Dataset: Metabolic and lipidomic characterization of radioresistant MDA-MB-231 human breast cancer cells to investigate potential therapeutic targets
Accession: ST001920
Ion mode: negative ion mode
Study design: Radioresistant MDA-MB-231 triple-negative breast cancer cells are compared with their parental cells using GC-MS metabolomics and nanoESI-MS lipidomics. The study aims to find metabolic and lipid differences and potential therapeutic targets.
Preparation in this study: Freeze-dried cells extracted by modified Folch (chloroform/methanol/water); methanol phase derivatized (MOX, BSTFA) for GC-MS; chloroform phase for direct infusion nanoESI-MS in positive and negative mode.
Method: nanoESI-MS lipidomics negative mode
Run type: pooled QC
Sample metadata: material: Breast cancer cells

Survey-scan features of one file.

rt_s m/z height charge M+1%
93 1042.6 2.9e3 - -
93 578.1 6.1e3 - -
93 567.5 4.0e3 - -
93 864.6 3.6e3 - -
93 510.7 3.5e3 - -
93 750.6 2.8e3 - -
93 820.5 2.8e3 - -
94 607.1 6.6e3 - -
94 534.1 4.3e3 - -
94 774.6 3.6e3 - -
94 1060.7 3.1e3 - -
94 507.2 2.8e3 - -
94 595.9 6.0e3 - -
94 508.7 4.5e3 - -
94 558.1 4.3e3 - -
94 600.0 3.4e3 - -
94 1066.9 3.1e3 - -
94 590.7 2.9e3 - -
94 511.3 4.5e3 - -
94 810.2 4.2e3 - -
94 599.6 3.7e3 - -
94 624.2 3.2e3 - -
94 1012.6 3.0e3 - -
94 537.8 5.1e3 - -
94 790.4 4.9e3 1 48
94 615.2 4.0e3 - -
94 558.3 3.9e3 - -
94 589.0 3.9e3 - -
94 844.5 3.3e3 - -
94 1014.9 2.8e3 - -
94 759.5 5.4e3 - -
94 783.9 4.7e3 - -
94 861.6 4.4e3 - -
94 758.5 4.3e3 - -
94 575.7 3.2e3 - -
94 632.2 3.1e3 - -
94 641.1 3.0e3 - -
94 582.9 6.8e3 - -
94 807.8 6.7e3 - -
94 580.0 4.6e3 - -
94 833.2 4.4e3 - -
94 589.3 4.0e3 - -
94 576.8 3.0e3 - -
94 835.2 3.0e3 - -
94 812.4 2.9e3 - -
94 745.6 2.8e3 - -
94 809.7 4.5e3 - -
94 819.4 4.5e3 - -
94 630.3 3.4e3 - -
94 1043.7 3.2e3 - -
94 1086.3 3.1e3 - -
94 625.0 2.9e3 - -
94 749.7 2.8e3 - -
94 804.5 2.8e3 - -
94 807.6 6.7e3 - -
94 552.2 4.8e3 - -
94 590.3 4.7e3 - -
94 1066.7 4.0e3 - -
94 889.6 3.4e3 - -
94 624.4 2.8e3 - -
95 718.6 5.3e3 1 39
95 1066.2 3.8e3 - -
95 834.0 2.9e3 - -
95 508.2 2.8e3 - -
95 538.1 7.1e3 - -
95 818.4 5.6e3 - -
95 565.7 5.0e3 - -
95 606.3 4.1e3 - -
95 612.8 5.1e3 - -
95 593.6 4.4e3 - -
95 618.2 3.8e3 - -
95 599.4 2.8e3 - -
95 560.5 6.4e3 - -
95 511.1 5.2e3 - -
95 775.6 3.6e3 - -
95 592.1 5.7e3 - -
95 640.0 4.1e3 - -
95 642.3 3.0e3 - -
95 762.0 2.9e3 - -
95 626.2 2.8e3 1 62
95 886.5 5.6e3 - -
95 534.3 4.9e3 - -
95 808.4 4.8e3 - -
95 609.6 4.5e3 - -
95 596.7 4.4e3 - -
95 634.4 3.2e3 - -
95 1013.5 3.2e3 - -
95 639.2 3.0e3 - -
95 1062.7 3.0e3 - -
95 605.2 2.8e3 - -
95 790.4 5.4e3 - -
95 836.6 3.9e3 - -
95 861.6 3.9e3 - -
95 776.7 3.1e3 - -
95 1037.6 2.8e3 - -
95 834.5 4.1e3 - -
95 722.5 3.4e3 - -
95 613.4 3.3e3 - -
95 757.5 3.3e3 - -
95 1068.5 3.0e3 - -
96 583.1 7.2e3 - -
96 758.1 5.0e3 - -
96 750.7 3.5e3 - -
96 719.6 3.5e3 - -
96 569.1 3.2e3 - -
96 635.0 2.9e3 - -
96 639.1 2.8e3 - -
96 587.9 5.7e3 - -
96 809.4 4.8e3 - -
96 589.0 4.2e3 - -
96 1064.0 3.4e3 1 102
96 616.7 3.3e3 - -
96 567.0 5.7e3 - -
96 582.3 5.4e3 - -
96 888.7 5.2e3 - -
96 533.8 4.0e3 - -
96 593.3 4.0e3 - -
96 510.1 3.6e3 - -
96 837.5 2.9e3 - -
96 1037.8 2.8e3 - -
96 511.2 5.5e3 - -
96 593.1 4.2e3 - -
96 832.1 3.3e3 - -
96 600.1 3.7e3 - -
96 626.4 2.9e3 - -
96 509.2 6.0e3 - -
96 607.5 4.2e3 - -
96 810.4 3.8e3 - -
96 1039.6 3.7e3 1 95
96 776.6 3.3e3 1 59
96 578.5 3.3e3 - -
96 1063.6 2.8e3 - -
96 1088.4 2.8e3 - -
96 761.3 6.3e3 1 62
96 595.1 6.3e3 - -
96 508.9 6.1e3 - -
96 540.1 4.3e3 - -
96 551.0 3.1e3 - -
97 560.9 6.9e3 - -
97 746.5 3.2e3 - -
97 633.2 2.7e3 - -
97 558.6 7.2e3 - -
97 559.5 5.6e3 - -
97 835.6 5.4e3 - -
97 809.8 4.0e3 - -
97 631.2 3.5e3 - -
97 567.5 3.5e3 - -
97 642.1 3.2e3 - -
97 1062.2 2.8e3 - -
97 510.5 4.0e3 - -
97 810.6 3.5e3 - -
97 507.2 3.2e3 - -
97 634.8 3.1e3 - -
97 817.4 3.0e3 - -
97 624.0 2.9e3 - -
97 617.4 3.6e3 - -
97 775.6 3.2e3 - -
97 766.6 3.1e3 - -
97 812.2 3.0e3 1 74
97 1054.8 2.8e3 - -
97 784.1 4.7e3 - -
97 607.5 3.8e3 - -
97 556.4 3.7e3 - -
97 552.1 3.6e3 - -
97 889.7 3.4e3 - -
97 762.4 3.8e3 - -
97 1040.8 3.6e3 - -
97 512.2 2.8e3 - -
97 633.0 3.7e3 - -
97 539.1 7.1e3 - -
97 612.5 5.4e3 - -
97 576.1 4.9e3 - -
97 579.2 3.9e3 - -
97 597.8 3.6e3 - -
97 640.1 3.0e3 - -
97 721.6 3.0e3 - -
98 534.1 4.0e3 - -
98 888.6 3.7e3 - -
98 1035.9 2.8e3 - -
98 598.3 3.6e3 - -
98 597.2 3.5e3 - -
98 616.0 6.5e3 - -
98 595.2 5.7e3 - -
98 590.1 4.5e3 - -
98 557.3 4.1e3 - -
98 1067.0 4.1e3 - -
98 550.5 3.7e3 - -
98 599.7 3.6e3 1 60
98 831.6 3.4e3 - -
98 722.5 3.0e3 1 61
98 532.9 3.0e3 - -
98 593.4 5.7e3 - -
98 831.6 3.5e3 - -
98 811.2 2.8e3 - -
98 808.6 5.6e3 - -
98 597.1 3.8e3 - -
98 642.0 3.4e3 1 63
98 553.2 3.0e3 - -
98 1011.7 2.7e3 - -
98 560.6 5.5e3 - -
